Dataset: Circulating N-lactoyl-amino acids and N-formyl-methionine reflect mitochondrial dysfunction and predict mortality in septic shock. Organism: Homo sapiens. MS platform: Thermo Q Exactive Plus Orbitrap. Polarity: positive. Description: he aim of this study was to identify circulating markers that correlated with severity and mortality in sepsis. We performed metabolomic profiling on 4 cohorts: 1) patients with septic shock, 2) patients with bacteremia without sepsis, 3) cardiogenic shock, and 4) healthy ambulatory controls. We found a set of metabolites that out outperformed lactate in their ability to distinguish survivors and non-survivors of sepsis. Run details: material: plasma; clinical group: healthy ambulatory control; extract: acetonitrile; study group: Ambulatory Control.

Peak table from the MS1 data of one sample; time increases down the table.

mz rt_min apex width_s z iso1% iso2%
155.043 6.34 7.1e5 7 - - -
239.064 6.34 7.0e5 5 - - -
717.055 6.34 6.7e5 5 1 62 37
353.023 6.34 4.8e5 5 - - -
217.155 6.34 4.4e5 7 - - -
159.113 6.34 3.4e5 6 - - -
285.069 6.34 3.2e5 5 - - -
165.051 6.34 3.0e5 7 - - -
346.009 6.34 3.0e5 6 - - -
120.066 6.34 2.8e5 6 - - -
375.005 6.34 2.7e5 5 - - -
189.087 6.34 2.6e5 6 - - -
133.061 6.34 2.6e5 7 - - -
217.082 6.34 2.5e5 5 - - -
106.050 6.34 2.2e5 8 - - -
260.074 6.34 2.0e5 5 - - -
102.055 6.34 2.0e5 14 - - -
93.065 6.34 2.0e5 23 - - -
148.061 6.34 1.9e5 7 - - -
78.765 6.34 1.7e5 5 - - -
263.056 6.34 1.5e5 6 - - -
268.101 6.34 1.5e5 5 - - -
396.987 6.34 1.4e5 7 - - -
113.071 6.34 1.4e5 21 - - -
271.090 6.34 1.4e5 5 - - -
331.111 6.34 1.3e5 5 - - -
367.992 6.34 1.2e5 6 - - -
261.077 6.34 1.1e5 6 - - -
231.066 6.34 1.1e5 6 - - -
266.094 6.34 1.1e5 5 - - -
289.072 6.34 1.1e5 6 - - -
259.061 6.34 1.1e5 6 - - -
142.035 6.34 1.1e5 5 - - -
219.098 6.34 1.0e5 8 - - -
288.088 6.34 8.5e4 14 - - -
823.020 6.34 8.3e4 5 - - -
355.021 6.34 7.9e4 5 - - -
309.130 6.34 7.7e4 6 - - -
144.066 6.34 7.4e4 7 - - -
729.047 6.34 5.5e4 5 - - -
199.181 6.34 5.3e4 21 - - -
182.081 6.34 5.3e4 6 - - -
125.090 6.34 5.0e4 16 - - -
85.048 6.34 4.9e4 6 - - -
178.035 6.34 4.3e4 21 - - -
151.048 6.36 4.8e5 7 - - -
185.032 6.36 3.7e5 7 - - -
152.032 6.36 3.6e5 7 - - -
249.119 6.36 3.2e5 6 - - -
214.059 6.36 2.6e5 6 - - -
157.074 6.36 2.6e5 16 - - -
379.150 6.36 2.5e5 4 - - -
187.071 6.36 2.1e5 6 - - -
324.150 6.36 1.2e5 7 - - -
258.110 6.36 1.1e5 8 - - -
209.073 6.36 9.6e4 6 - - -
488.975 6.36 7.0e4 6 - - -
340.112 6.36 6.9e4 5 - - -
141.066 6.36 5.8e4 21 - - -
162.113 6.38 9.8e5 25 - - -
129.066 6.38 4.9e5 22 - - -
359.124 6.38 2.2e5 18 - - -
263.124 6.38 2.1e5 8 - - -
81.045 6.38 1.2e5 23 - - -
161.129 6.38 1.0e5 23 - - -
130.086 6.38 9.8e4 22 - - -
82.052 6.38 8.9e4 14 - - -
386.124 6.38 8.5e4 17 - - -
501.199 6.38 7.4e4 13 - - -
231.109 6.38 7.2e4 7 - - -
170.166 6.38 6.3e4 8 - - -
170.080 6.38 5.1e4 10 - - -
334.137 6.38 4.5e4 6 - - -
572.235 6.38 4.1e4 10 - - -
274.910 6.40 6.1e5 10 - - -
316.921 6.40 2.8e5 11 - - -
296.918 6.40 2.1e5 11 - - -
380.875 6.40 1.1e5 7 - - -
128.950 6.40 9.1e4 7 - - -
280.092 6.40 7.7e4 7 - - -
170.067 6.40 5.2e4 7 - - -
129.139 6.42 1.2e5 9 - - -
257.074 6.44 3.8e5 6 - - -
318.900 6.44 2.9e5 10 - - -
279.056 6.44 1.6e5 6 - - -
266.124 6.44 1.2e5 8 - - -
301.038 6.44 8.7e4 6 - - -
424.864 6.44 7.9e4 8 - - -
232.129 6.44 7.9e4 5 - - -
279.044 6.44 5.8e4 5 - - -
570.847 6.44 5.2e4 7 - - -
272.018 6.44 4.1e4 15 - - -
462.878 6.44 4.0e4 7 - - -
124.087 6.46 5.7e5 25 - - -
349.111 6.46 2.9e5 5 - - -
371.187 6.46 2.1e5 10 - - -
191.066 6.46 1.8e5 10 - - -
337.153 6.46 1.7e5 9 - - -
257.062 6.46 1.5e5 6 - - -
399.128 6.46 1.2e5 10 - - -
144.102 6.46 1.0e5 22 - - -
122.071 6.46 9.2e4 22 - - -
250.892 6.46 9.1e4 7 - - -
135.096 6.46 8.6e4 21 - - -
365.084 6.46 8.4e4 5 - - -
99.067 6.46 8.0e4 16 - - -
184.920 6.46 7.2e4 9 - - -
422.885 6.46 7.1e4 7 - - -
245.113 6.46 6.3e4 6 - - -
486.865 6.46 6.2e4 7 - - -
288.004 6.46 6.1e4 6 - - -
229.130 6.46 5.9e4 12 - - -
208.049 6.46 5.3e4 9 - - -
374.195 6.46 5.3e4 7 - - -
464.883 6.46 5.2e4 7 - - -
290.884 6.46 5.1e4 7 - - -
213.048 6.46 4.8e4 7 - - -
89.042 6.46 4.7e4 9 - - -
151.070 6.46 4.0e4 9 - - -
329.031 6.46 4.0e4 10 - - -
299.135 6.48 1.3e5 7 - - -
175.119 6.48 8.6e4 22 - - -
346.020 6.50 5.5e5 6 - - -
365.203 6.50 2.8e5 6 - - -
371.223 6.50 1.8e5 6 - - -
145.097 6.50 1.7e5 6 - - -
368.002 6.50 1.4e5 6 - - -
188.176 6.50 1.2e5 18 - - -
342.016 6.50 8.7e4 5 - - -
145.134 6.50 5.0e4 15 - - -
75.055 6.52 4.2e5 12 - - -
320.035 6.52 3.9e5 6 - - -
298.101 6.52 3.3e5 5 - - -
246.924 6.52 3.3e5 9 - - -
74.097 6.52 2.6e5 24 - - -
125.071 6.52 2.5e5 23 1 10 -
111.055 6.52 2.0e5 22 - - -
91.054 6.52 9.3e4 23 - - -
478.980 6.52 7.7e4 7 - - -
123.055 6.52 6.9e4 21 - - -
134.118 6.52 6.0e4 23 - - -
116.107 6.52 5.4e4 21 - - -
100.039 6.52 5.0e4 21 - - -
101.035 6.52 4.9e4 14 - - -
170.167 6.52 4.8e4 11 - - -
93.022 6.52 4.4e4 16 - - -
98.060 6.52 4.1e4 15 - - -
84.044 6.54 1.1e6 12 - - -
382.837 6.54 8.7e5 5 - - -
205.118 6.54 7.7e5 24 1 10 -
132.066 6.54 7.1e5 4 - - -
284.870 6.54 6.3e5 7 - - -
191.103 6.54 5.8e5 13 1 6 -
137.983 6.54 5.6e5 4 - - -
364.171 6.54 5.1e5 5 - - -
183.965 6.54 4.9e5 6 - - -
189.087 6.54 4.1e5 5 - - -
306.852 6.54 3.7e5 9 - - -
502.787 6.54 3.4e5 5 - - -
435.017 6.54 3.1e5 6 1 21 -
205.082 6.54 3.0e5 5 - - -
404.819 6.54 3.0e5 5 - - -
144.982 6.54 2.9e5 15 - - -
317.056 6.54 2.8e5 23 1 12 -
257.933 6.54 2.7e5 4 - - -
264.884 6.54 2.5e5 4 - - -
240.906 6.54 2.5e5 5 - - -
101.071 6.54 2.4e5 66 - - -
157.061 6.54 2.3e5 23 - - -
305.146 6.54 2.3e5 5 - - -
217.082 6.54 2.1e5 5 - - -
133.028 6.54 2.1e5 4 - - -
413.035 6.54 2.1e5 4 - - -
456.999 6.54 2.0e5 6 - - -
171.077 6.54 1.9e5 15 - - -
144.934 6.54 1.9e5 6 - - -
524.769 6.54 1.7e5 5 - - -
134.045 6.54 1.7e5 18 - - -
132.077 6.54 1.7e5 18 - - -
158.913 6.54 1.6e5 5 - - -
88.039 6.54 1.6e5 5 - - -
309.129 6.54 1.6e5 6 - - -
286.104 6.54 1.5e5 7 - - -
74.060 6.54 1.4e5 25 - - -
108.056 6.54 1.4e5 22 - - -
180.894 6.54 1.4e5 9 - - -
100.076 6.54 1.3e5 28 - - -
231.098 6.54 1.3e5 6 - - -
203.103 6.54 1.2e5 5 - - -
97.040 6.54 1.1e5 21 - - -
213.087 6.54 1.1e5 5 - - -
86.060 6.54 1.1e5 32 - - -
172.072 6.54 1.1e5 22 - - -
285.120 6.54 9.5e4 7 - - -
166.916 6.54 9.5e4 7 - - -
384.832 6.54 9.1e4 5 - - -
348.070 6.54 8.3e4 16 - - -
644.718 6.54 8.3e4 5 - - -
136.062 6.54 8.1e4 18 - - -
128.071 6.54 8.1e4 22 - - -
192.050 6.54 8.1e4 6 - - -
115.050 6.54 8.0e4 18 - - -
146.045 6.54 7.3e4 5 - - -
148.074 6.54 7.1e4 6 - - -
546.750 6.54 7.1e4 5 - - -
214.032 6.54 6.7e4 6 - - -
168.096 6.54 6.2e4 23 - - -
137.071 6.54 6.0e4 14 - - -
243.134 6.54 5.8e4 10 - - -
576.948 6.54 5.7e4 5 - - -
194.103 6.54 5.6e4 11 - - -
250.988 6.54 5.3e4 10 - - -
311.124 6.54 5.0e4 6 - - -
76.039 6.54 4.5e4 21 - - -
126.066 6.54 4.4e4 16 - - -
308.847 6.54 4.3e4 6 - - -
666.699 6.54 4.3e4 5 - - -
175.108 6.54 4.2e4 10 - - -
103.050 6.54 4.0e4 10 - - -
420.793 6.54 3.9e4 5 - - -
278.862 6.56 1.9e5 5 - - -
375.187 6.56 1.1e5 6 - - -
238.092 6.56 8.7e4 6 - - -
398.811 6.56 8.6e4 5 - - -
363.224 6.56 7.1e4 7 - - -
89.035 6.56 6.4e4 9 - - -
120.056 6.56 4.6e4 16 - - -
149.056 6.56 4.0e4 9 - - -
154.061 6.56 4.0e4 12 - - -
143.118 6.58 5.2e5 10 1 9 -
297.108 6.58 2.0e5 14 - - -
407.214 6.58 1.2e5 7 - - -
286.140 6.58 4.9e4 7 - - -
204.913 6.60 4.4e5 9 - - -
75.055 6.60 3.9e5 7 - - -
118.123 6.60 2.4e5 22 - - -
270.885 6.60 2.0e5 5 - - -
286.916 6.60 1.5e5 9 - - -
412.816 6.60 7.0e4 6 - - -
328.927 6.60 6.6e4 7 - - -
500.962 6.60 6.3e4 7 - - -
322.826 6.60 4.6e4 6 - - -
152.071 6.60 4.6e4 16 - - -
220.887 6.60 4.4e4 9 - - -
247.129 6.60 4.4e4 6 - - -
522.944 6.60 4.0e4 7 - - -
178.059 6.62 8.5e5 4 - - -
122.081 6.62 8.4e5 19 1 4 -
234.918 6.62 3.7e5 4 - - -
168.946 6.62 3.1e5 4 - - -
144.928 6.62 3.0e5 5 - - -
365.174 6.62 2.3e5 6 - - -
162.076 6.64 1.1e6 6 - - -
169.058 6.64 9.7e5 4 - - -
180.087 6.64 1.8e5 7 - - -
86.097 6.64 7.0e4 23 - - -
127.050 6.66 2.4e5 18 - - -
143.082 6.68 7.2e5 6 - - -
78.768 6.68 3.7e5 14 - - -
293.434 6.68 3.5e5 6 - - -
205.082 6.68 1.7e5 18 - - -
203.103 6.68 1.5e5 9 - - -
72.081 6.68 1.1e5 88 - - -
88.039 6.70 1.2e6 6 - - -
645.118 6.70 1.1e6 13 1 21 -
146.044 6.70 5.2e5 6 - - -
77.800 6.70 4.4e5 5 - - -
292.761 6.70 3.0e5 7 - - -
176.055 6.70 2.4e5 6 - - -
73.399 6.70 2.3e5 6 - - -
73.524 6.70 1.9e5 6 - - -
145.097 6.70 1.2e5 10 - - -
661.583 6.72 1.2e6 5 - - -
371.075 6.72 1.2e6 7 - - -
73.273 6.72 1.1e6 7 - - -
166.026 6.72 1.1e6 5 - - -
665.075 6.72 1.1e6 5 - - -
331.547 6.72 1.0e6 5 - - -
287.055 6.72 9.8e5 6 - - -
175.031 6.72 9.0e5 5 - - -
86.060 6.72 8.4e5 6 - - -
88.039 6.72 8.2e5 6 - - -
328.082 6.72 7.5e5 5 - - -
339.035 6.72 6.2e5 6 - - -
390.082 6.72 5.6e5 6 - - -
627.127 6.72 5.2e5 6 - - -
429.012 6.72 4.8e5 6 - - -
82.759 6.72 4.0e5 6 - - -
310.071 6.72 3.0e5 6 - - -
515.037 6.72 2.5e5 5 - - -
125.986 6.72 2.3e5 5 - - -
217.082 6.72 2.2e5 13 - - -
70.065 6.72 1.9e5 7 - - -
175.071 6.72 1.6e5 8 - - -
158.092 6.72 1.5e5 12 - - -
101.047 6.72 1.5e5 7 - - -
507.055 6.74 7.6e5 6 - - -
683.064 6.74 4.5e5 10 - - -
376.064 6.74 3.9e5 6 - - -
307.114 6.74 3.1e5 7 - - -
83.060 6.74 3.1e5 56 - - -
140.002 6.74 2.9e5 5 - - -
74.060 6.74 2.5e5 17 - - -
315.095 6.78 9.6e5 8 - - -
315.105 6.78 7.1e5 14 - - -
393.057 6.78 4.8e5 9 - - -
203.139 6.78 3.4e5 19 - - -
369.001 6.78 3.0e5 14 - - -
315.017 6.78 2.5e5 9 - - -
102.091 6.78 2.5e5 106 - - -
975.155 6.78 2.1e5 6 - - -
104.992 6.80 4.1e5 17 - - -
75.055 6.80 3.2e5 5 - - -
314.894 6.80 2.6e5 9 - - -
315.121 6.80 1.4e5 6 - - -
315.148 6.80 1.2e5 9 - - -
937.206 6.80 7.7e4 7 - - -
667.099 6.82 2.8e5 9 - - -
85.040 6.82 2.1e5 462 - - -
351.159 6.82 1.5e5 6 - - -
309.093 6.82 1.4e5 6 - - -
315.045 6.82 1.4e5 8 - - -
651.135 6.82 1.1e5 12 - - -
76.076 6.82 8.8e4 29 - - -
143.118 6.82 8.7e4 11 - - -
159.113 6.82 7.0e4 17 - - -
638.101 6.82 6.3e4 7 - - -
194.103 6.82 5.7e4 79 - - -
188.092 6.82 5.5e4 16 - - -
230.140 6.82 4.6e4 17 - - -
290.106 6.82 4.5e4 9 - - -
190.108 6.82 4.5e4 21 - - -
337.062 6.84 8.7e5 19 - - -
349.017 6.84 8.2e5 24 - - -
375.009 6.84 5.5e5 18 1 18 -
315.055 6.84 5.5e5 9 - - -
191.103 6.84 4.3e5 37 1 7 -
124.087 6.84 3.7e5 46 1 8 -
317.056 6.84 3.4e5 271 - - -
351.013 6.84 3.1e5 17 - - -
104.071 6.84 3.1e5 7 - - -
118.123 6.84 2.8e5 78 - - -
337.143 6.84 2.4e5 18 - - -
629.153 6.84 2.3e5 8 1 19 -
120.066 6.84 2.1e5 28 - - -
317.065 6.84 1.7e5 11 - - -
124.037 6.84 1.4e5 8 - - -
337.049 6.84 1.3e5 17 - - -
689.082 6.84 1.2e5 12 - - -
705.046 6.84 1.1e5 12 - - -
134.118 6.84 1.0e5 11 - - -
148.061 6.84 9.5e4 19 - - -
355.113 6.84 8.6e4 5 - - -
302.020 6.84 8.1e4 14 - - -
154.061 6.84 7.7e4 6 - - -
130.159 6.84 7.0e4 85 - - -
132.077 6.84 7.0e4 28 - - -
997.137 6.84 6.8e4 7 - - -
312.156 6.84 6.1e4 12 - - -
959.187 6.84 5.9e4 6 - - -
135.096 6.84 5.6e4 26 - - -
152.071 6.84 5.6e4 88 - - -
981.171 6.84 5.1e4 7 - - -
420.181 6.84 5.0e4 8 - - -
435.029 6.84 4.6e4 17 - - -
353.010 6.84 4.5e4 11 - - -
451.203 6.86 2.9e5 7 - - -
93.065 6.86 2.4e5 40 - - -
99.055 6.86 2.0e5 114 - - -
403.084 6.86 1.7e5 7 - - -
407.214 6.86 1.5e5 8 - - -
256.300 6.86 1.4e5 192 - - -
90.055 6.86 1.3e5 106 - - -
409.104 6.86 1.1e5 5 - - -
276.196 6.86 9.0e4 18 - - -
277.104 6.86 8.1e4 5 - - -
182.081 6.86 7.9e4 18 - - -
192.050 6.86 7.0e4 24 - - -
312.052 6.86 6.9e4 8 - - -
87.046 6.86 6.1e4 16 - - -
141.066 6.86 5.8e4 21 - - -
118.069 6.86 5.0e4 484 - - -
204.111 6.86 4.9e4 5 - - -
332.145 6.86 4.0e4 6 - - -
329.201 6.88 1.2e6 7 1 10 -
128.954 6.88 5.4e5 7 - - -
473.149 6.88 3.2e5 6 - - -
451.167 6.88 1.6e5 4 - - -
357.208 6.88 1.1e5 6 - - -
191.091 6.88 8.0e4 6 - - -
328.198 6.88 7.9e4 6 - - -
106.050 6.88 7.0e4 47 - - -
711.063 6.88 6.7e4 11 - - -
160.133 6.88 5.7e4 17 - - -
226.107 6.88 4.9e4 11 - - -
346.131 6.88 4.9e4 11 - - -
108.056 6.88 4.5e4 79 - - -
282.058 6.90 9.2e5 8 1 9 12
114.066 6.90 3.8e5 66 - - -
337.196 6.90 2.6e5 6 - - -
